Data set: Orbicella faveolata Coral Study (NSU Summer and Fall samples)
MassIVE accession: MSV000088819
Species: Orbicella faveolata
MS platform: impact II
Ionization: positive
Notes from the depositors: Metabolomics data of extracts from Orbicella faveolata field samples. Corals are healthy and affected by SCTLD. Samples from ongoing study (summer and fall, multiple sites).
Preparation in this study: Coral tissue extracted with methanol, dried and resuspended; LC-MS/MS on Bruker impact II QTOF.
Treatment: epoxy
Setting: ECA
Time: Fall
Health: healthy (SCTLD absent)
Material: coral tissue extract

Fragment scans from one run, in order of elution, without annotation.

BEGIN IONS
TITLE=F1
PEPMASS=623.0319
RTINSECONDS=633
125.991 13
269.937 12
289.944 20
331.955 28
351.960 15
393.972 47
413.976 32
415.973 22
455.987 27
475.995 37
477.989 44
540.007 76
558.018 25
623.031 100
END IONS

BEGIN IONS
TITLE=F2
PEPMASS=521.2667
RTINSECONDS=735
86.097 5
104.107 21
120.967 5
184.073 100
185.075 6
236.150 6
361.273 7
479.187 11
521.264 14
END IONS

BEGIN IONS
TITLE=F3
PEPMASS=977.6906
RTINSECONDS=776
104.107 95
105.110 6
184.073 31
482.359 100
483.362 27
496.338 35
497.341 8
977.687 76
END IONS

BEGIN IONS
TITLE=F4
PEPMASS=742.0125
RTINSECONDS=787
86.097 5
104.107 100
105.110 5
184.074 8
482.361 7
501.332 13
501.835 7
742.012 53
END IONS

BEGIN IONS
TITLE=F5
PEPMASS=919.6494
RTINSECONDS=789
104.107 41
482.360 100
483.363 25
END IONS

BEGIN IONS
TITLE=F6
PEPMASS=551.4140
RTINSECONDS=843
144.102 6
184.074 14
236.150 100
237.153 10
551.415 18
END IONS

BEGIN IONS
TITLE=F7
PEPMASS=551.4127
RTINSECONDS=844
184.073 17
236.149 100
237.153 12
551.413 20
END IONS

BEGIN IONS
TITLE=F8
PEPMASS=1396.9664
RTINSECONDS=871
466.329 100
467.332 26
468.339 6
931.648 28
932.650 14
933.656 4
1396.968 11
END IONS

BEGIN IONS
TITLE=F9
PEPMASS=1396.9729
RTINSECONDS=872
466.328 100
467.331 24
468.338 6
931.647 29
932.647 15
933.655 5
1396.966 10
END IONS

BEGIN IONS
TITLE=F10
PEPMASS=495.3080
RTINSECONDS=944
104.106 4
184.073 10
369.240 25
370.241 6
495.307 100
END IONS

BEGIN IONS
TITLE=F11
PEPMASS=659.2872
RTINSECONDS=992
184.073 18
659.286 100
END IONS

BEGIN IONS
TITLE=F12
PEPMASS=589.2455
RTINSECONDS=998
471.218 3
485.234 10
486.236 4
529.222 16
530.228 11
531.232 3
589.242 100
END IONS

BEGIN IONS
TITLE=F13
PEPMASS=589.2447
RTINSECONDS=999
471.219 3
472.225 3
485.233 9
529.222 15
530.229 13
531.233 3
533.255 3
587.229 3
589.243 100
END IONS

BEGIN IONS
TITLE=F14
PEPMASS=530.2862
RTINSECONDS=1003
103.038 7
236.149 10
389.270 37
487.249 7
500.220 19
505.259 13
515.244 100
516.250 26
END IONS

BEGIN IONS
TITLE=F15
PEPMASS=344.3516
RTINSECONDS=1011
74.060 23
344.352 100
END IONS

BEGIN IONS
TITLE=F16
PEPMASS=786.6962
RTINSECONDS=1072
74.060 14
184.073 95
185.077 6
344.352 100
345.355 23
END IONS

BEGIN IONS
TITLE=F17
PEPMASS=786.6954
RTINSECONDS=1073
74.060 15
184.073 100
185.076 6
344.352 95
345.355 22
END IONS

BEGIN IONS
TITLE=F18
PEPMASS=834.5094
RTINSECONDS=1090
137.059 25
184.073 88
231.174 12
249.185 23
277.179 100
278.183 17
341.305 6
364.212 5
617.476 14
618.479 5
649.502 12
650.507 5
802.484 11
834.510 44
END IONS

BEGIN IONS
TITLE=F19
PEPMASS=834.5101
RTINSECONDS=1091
137.059 21
184.073 74
203.179 5
231.175 9
249.184 22
277.179 100
278.183 17
341.306 7
364.211 6
617.477 12
618.481 5
649.502 10
802.484 10
834.510 44
END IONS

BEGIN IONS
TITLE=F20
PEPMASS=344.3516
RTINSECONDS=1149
74.060 24
344.352 100
END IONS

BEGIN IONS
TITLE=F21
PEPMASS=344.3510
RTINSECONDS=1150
74.060 26
344.352 100
END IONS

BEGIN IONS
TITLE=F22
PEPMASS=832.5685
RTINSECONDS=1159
184.073 100
185.077 6
832.570 22
END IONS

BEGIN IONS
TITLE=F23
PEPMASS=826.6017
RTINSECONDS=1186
86.096 4
104.107 22
132.102 6
184.073 100
185.077 10
823.637 7
824.579 6
824.642 6
826.601 41
END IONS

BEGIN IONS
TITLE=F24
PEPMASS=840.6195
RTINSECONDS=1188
86.096 4
104.107 17
132.101 5
184.073 100
185.076 6
838.629 14
840.618 32
END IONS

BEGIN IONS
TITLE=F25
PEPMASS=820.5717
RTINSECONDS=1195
86.096 5
104.107 41
132.102 13
184.073 100
185.077 5
817.599 5
818.602 6
820.570 36
END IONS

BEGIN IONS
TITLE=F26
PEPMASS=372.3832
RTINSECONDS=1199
74.060 26
372.383 100
END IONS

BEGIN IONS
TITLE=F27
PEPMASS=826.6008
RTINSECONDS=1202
86.096 5
104.107 29
132.102 9
184.073 100
185.077 8
823.639 5
826.601 40
END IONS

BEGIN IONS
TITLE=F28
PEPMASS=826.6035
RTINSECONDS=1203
86.096 5
104.107 27
132.102 9
184.073 100
185.076 10
823.640 5
824.580 4
824.645 5
826.602 39
END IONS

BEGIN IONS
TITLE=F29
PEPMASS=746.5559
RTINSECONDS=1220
86.097 5
104.107 27
132.102 9
184.073 100
185.077 7
746.555 21
END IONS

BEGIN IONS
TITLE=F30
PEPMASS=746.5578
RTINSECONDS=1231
86.097 4
104.107 24
132.102 7
184.073 100
185.077 8
746.554 21
END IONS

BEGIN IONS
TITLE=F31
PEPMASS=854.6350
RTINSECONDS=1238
86.096 3
104.107 59
105.110 2
132.102 21
184.074 9
854.632 100
END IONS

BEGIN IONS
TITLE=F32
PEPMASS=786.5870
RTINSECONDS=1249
86.097 5
104.107 28
132.102 11
184.073 100
185.076 7
784.587 5
786.587 39
END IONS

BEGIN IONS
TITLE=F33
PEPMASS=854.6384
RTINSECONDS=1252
86.096 3
104.107 65
132.102 18
184.074 8
854.635 100
END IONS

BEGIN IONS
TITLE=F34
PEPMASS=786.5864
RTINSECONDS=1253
86.096 4
104.107 30
132.102 10
184.073 100
185.077 7
784.584 7
786.587 42
END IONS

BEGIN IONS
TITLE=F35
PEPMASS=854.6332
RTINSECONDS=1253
86.096 4
104.107 53
132.102 16
184.073 7
854.634 100
END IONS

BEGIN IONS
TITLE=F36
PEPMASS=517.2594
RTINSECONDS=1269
488.221 15
517.260 100
END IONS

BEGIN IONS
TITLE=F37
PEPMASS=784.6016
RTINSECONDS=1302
184.073 100
185.077 6
236.150 10
498.381 7
522.379 5
766.570 6
782.568 6
784.603 31
END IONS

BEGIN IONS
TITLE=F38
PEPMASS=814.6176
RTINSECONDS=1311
86.097 3
104.107 3
146.981 4
184.073 71
185.076 6
276.269 4
812.611 8
814.616 100
END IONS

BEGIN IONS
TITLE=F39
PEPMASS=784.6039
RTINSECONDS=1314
184.073 100
185.078 5
236.150 12
498.379 7
522.379 6
766.572 4
782.570 4
784.604 36
END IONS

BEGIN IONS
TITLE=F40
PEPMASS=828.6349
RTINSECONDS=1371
86.097 3
104.107 69
105.110 5
132.102 23
178.107 4
184.073 25
828.631 100
END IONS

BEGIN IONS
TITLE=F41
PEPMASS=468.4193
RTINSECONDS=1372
81.070 4
83.085 9
97.101 12
468.419 100
END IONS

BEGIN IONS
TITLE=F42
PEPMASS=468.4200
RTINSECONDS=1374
81.070 4
83.086 7
97.101 10
468.419 100
END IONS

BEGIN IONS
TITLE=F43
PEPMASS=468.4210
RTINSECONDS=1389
81.070 5
83.086 13
97.101 12
468.419 100
END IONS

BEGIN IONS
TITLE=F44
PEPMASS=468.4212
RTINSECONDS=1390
81.071 5
83.086 10
97.101 11
468.418 100
END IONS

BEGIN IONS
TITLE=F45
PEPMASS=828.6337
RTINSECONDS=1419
86.096 4
104.107 65
125.000 3
132.102 20
178.107 5
184.073 84
185.077 7
826.593 5
828.630 100
END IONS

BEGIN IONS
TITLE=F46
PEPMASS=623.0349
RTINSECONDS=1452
125.991 14
269.937 17
289.944 22
331.954 33
351.960 26
393.971 45
413.977 32
415.972 22
455.987 35
475.994 36
477.989 47
540.007 87
558.018 32
623.030 100
END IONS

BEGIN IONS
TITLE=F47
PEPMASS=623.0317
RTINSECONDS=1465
269.937 11
289.943 18
290.927 12
331.953 27
351.959 22
393.971 42
413.978 28
415.974 24
455.987 32
475.994 31
477.991 47
540.006 86
558.016 33
623.032 100
END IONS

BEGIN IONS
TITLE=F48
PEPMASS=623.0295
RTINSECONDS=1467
269.937 12
289.943 15
291.939 9
331.955 25
351.961 17
393.971 37
413.978 25
415.973 19
455.987 24
475.993 32
477.991 39
540.008 75
558.017 29
623.033 100
END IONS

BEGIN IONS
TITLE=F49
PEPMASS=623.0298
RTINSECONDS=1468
125.992 10
269.938 11
289.943 11
331.954 30
351.960 15
393.971 39
413.977 23
415.973 19
455.987 20
475.993 28
477.990 43
540.006 73
558.015 26
623.032 100
END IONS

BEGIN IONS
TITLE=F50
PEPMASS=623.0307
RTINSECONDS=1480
269.936 13
289.944 19
331.954 24
351.961 19
393.971 38
413.977 28
415.974 24
455.989 30
475.994 32
477.989 44
540.006 81
541.009 13
558.017 29
623.032 100
END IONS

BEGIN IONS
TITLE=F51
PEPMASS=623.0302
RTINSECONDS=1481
125.992 11
289.943 16
290.929 10
331.954 24
351.962 19
393.971 42
413.976 22
415.971 19
455.988 26
475.993 30
477.990 46
540.006 76
558.016 30
623.031 100
END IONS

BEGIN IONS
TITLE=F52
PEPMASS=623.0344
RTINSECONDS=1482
125.991 12
289.943 18
331.955 23
351.960 19
353.956 11
393.971 45
413.976 27
415.973 19
455.988 23
475.993 33
477.990 45
540.007 79
558.018 29
623.030 100
END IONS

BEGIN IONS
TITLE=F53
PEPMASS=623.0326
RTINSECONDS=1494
125.992 12
269.937 14
289.943 11
331.954 21
351.961 18
393.971 40
413.977 24
415.974 19
455.989 31
475.994 32
477.991 41
540.007 71
558.018 29
623.031 100
END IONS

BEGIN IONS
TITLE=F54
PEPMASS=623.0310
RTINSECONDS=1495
125.992 13
289.943 16
291.939 11
331.955 24
351.963 15
393.971 35
413.976 19
415.973 14
455.988 20
475.996 29
477.990 37
540.007 67
558.019 21
623.032 100
END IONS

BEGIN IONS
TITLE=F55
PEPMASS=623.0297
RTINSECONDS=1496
269.938 16
289.944 17
290.928 14
331.954 27
351.960 20
393.972 44
413.977 22
415.972 22
455.988 27
475.994 33
477.990 50
540.007 79
558.019 28
623.033 100
END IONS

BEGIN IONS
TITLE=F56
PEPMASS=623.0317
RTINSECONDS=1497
125.991 12
269.938 13
289.945 14
331.954 24
351.960 15
393.971 40
413.977 25
415.975 20
455.989 25
475.994 32
477.990 38
540.007 75
558.019 27
623.032 100
END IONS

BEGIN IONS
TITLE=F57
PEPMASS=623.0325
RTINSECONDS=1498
269.936 14
289.943 17
331.954 23
351.960 17
393.971 43
413.977 26
415.973 21
455.988 25
475.993 29
477.989 42
540.005 84
541.007 12
558.016 30
623.030 100
END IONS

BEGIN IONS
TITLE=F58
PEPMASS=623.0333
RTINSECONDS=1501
269.936 16
287.947 14
289.943 27
331.954 33
351.959 22
393.971 48
413.979 27
415.972 30
455.989 38
475.994 42
477.989 58
540.007 83
558.016 32
623.031 100
END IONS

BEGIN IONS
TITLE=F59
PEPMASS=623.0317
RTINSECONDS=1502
269.936 22
289.941 17
290.928 17
331.954 30
351.962 16
393.970 47
413.977 25
415.972 27
455.987 30
475.992 31
477.990 49
540.007 91
558.017 38
623.030 100
END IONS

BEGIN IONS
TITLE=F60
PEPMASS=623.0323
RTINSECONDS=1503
125.992 18
269.939 24
289.943 22
331.954 38
351.961 29
393.971 58
413.977 34
415.973 37
455.988 32
475.996 48
477.990 55
540.008 100
558.019 35
623.032 99
END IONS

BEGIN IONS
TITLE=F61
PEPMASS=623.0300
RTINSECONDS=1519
125.992 11
269.938 11
289.945 17
331.954 24
351.961 18
393.972 47
413.978 24
415.974 24
455.991 27
475.994 30
477.991 44
540.007 80
558.019 27
623.032 100
END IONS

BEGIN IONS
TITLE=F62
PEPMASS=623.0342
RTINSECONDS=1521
125.991 15
269.936 12
289.944 17
331.953 25
351.960 19
393.971 42
413.976 24
415.974 17
455.988 24
475.994 34
477.990 50
540.006 87
558.016 27
623.030 100
END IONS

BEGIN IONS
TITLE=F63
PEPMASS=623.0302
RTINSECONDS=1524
125.992 18
289.944 16
331.955 29
333.949 14
351.960 22
393.971 51
413.981 26
415.973 30
455.989 28
475.995 36
477.991 45
540.007 77
558.018 25
623.031 100
END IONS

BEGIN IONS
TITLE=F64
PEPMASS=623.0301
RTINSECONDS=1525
125.991 20
269.936 21
289.944 31
331.954 35
351.960 24
393.971 56
413.978 31
415.972 29
455.987 39
475.995 44
477.991 64
540.007 98
558.018 35
623.033 100
END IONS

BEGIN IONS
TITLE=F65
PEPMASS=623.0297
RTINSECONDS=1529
269.936 9
289.944 16
331.954 22
333.949 9
351.960 17
393.971 35
413.977 23
415.971 21
455.988 22
475.993 28
477.989 39
540.006 62
558.016 23
623.031 100
END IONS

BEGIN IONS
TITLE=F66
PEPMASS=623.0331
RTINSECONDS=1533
289.942 22
290.927 15
291.939 16
331.954 34
351.958 22
393.972 58
413.978 24
415.974 23
455.986 34
475.993 37
477.990 49
540.007 78
558.018 27
623.032 100
END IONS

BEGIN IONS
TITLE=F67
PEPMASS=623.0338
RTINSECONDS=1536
269.938 17
289.943 20
331.954 32
351.961 25
353.957 17
393.974 58
413.976 38
415.972 32
455.988 34
475.994 32
477.992 54
540.008 94
558.017 39
623.031 100
END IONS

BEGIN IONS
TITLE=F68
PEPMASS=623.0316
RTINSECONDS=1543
289.945 16
311.948 11
331.954 25
351.960 17
393.972 33
413.980 28
415.973 17
455.988 30
475.995 34
477.989 40
540.008 80
541.010 15
558.016 35
623.033 100
END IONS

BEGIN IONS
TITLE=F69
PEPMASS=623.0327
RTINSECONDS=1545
125.991 13
269.936 15
289.943 16
331.954 26
351.961 19
393.971 38
413.976 24
415.973 22
455.986 27
475.992 34
477.989 38
540.005 79
558.016 27
623.032 100
END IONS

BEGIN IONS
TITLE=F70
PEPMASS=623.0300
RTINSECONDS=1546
289.943 17
290.928 14
331.953 26
351.959 20
393.970 42
413.977 23
415.975 22
455.987 29
475.994 32
477.990 42
540.007 78
541.011 14
558.017 34
623.032 100
END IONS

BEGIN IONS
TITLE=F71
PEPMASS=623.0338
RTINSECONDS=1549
125.991 20
269.937 20
289.943 18
331.954 39
351.960 27
393.971 59
413.977 34
415.973 29
455.988 38
475.993 46
477.990 59
540.006 91
558.015 35
623.033 100
END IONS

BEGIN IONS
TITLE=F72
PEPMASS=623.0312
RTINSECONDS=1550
125.992 16
269.937 18
289.943 20
331.953 36
351.962 15
393.971 48
413.977 25
415.973 25
455.989 30
475.995 34
477.991 41
540.006 76
558.017 26
623.032 100
END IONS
